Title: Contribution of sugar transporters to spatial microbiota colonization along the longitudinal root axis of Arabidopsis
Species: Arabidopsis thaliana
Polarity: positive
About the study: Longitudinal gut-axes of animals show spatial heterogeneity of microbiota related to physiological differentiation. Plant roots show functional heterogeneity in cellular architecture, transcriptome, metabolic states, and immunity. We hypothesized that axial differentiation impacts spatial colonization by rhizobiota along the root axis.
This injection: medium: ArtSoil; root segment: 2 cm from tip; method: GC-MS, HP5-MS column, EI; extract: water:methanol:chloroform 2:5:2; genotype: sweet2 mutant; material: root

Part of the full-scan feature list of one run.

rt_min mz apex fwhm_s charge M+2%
23.70 429.1 1.4e4 2 1 -
23.91 96.9 9.9e3 4 - -
23.92 129.0 2.9e4 2 - -
23.92 95.1 1.1e4 2 - -
23.92 121.1 1.0e4 3 - -
23.92 131.0 9.7e3 3 - -
23.92 107.1 9.5e3 2 - -
23.92 161.0 9.4e3 3 - -
23.92 396.4 2.4e4 2 1 10
23.92 357.4 2.2e4 2 1 5
23.92 81.0 1.1e4 3 - -
23.92 145.1 9.8e3 3 - -
23.92 381.3 9.7e3 2 1 11
23.92 486.5 9.4e3 2 1 -
24.36 221.1 1.3e4 7 1 -
24.66 221.1 1.9e4 3 1 21
24.67 429.1 9.2e3 3 1 -
24.67 355.1 1.6e4 3 - -
25.83 221.1 1.3e4 4 - -
25.83 355.1 1.1e4 4 1 28
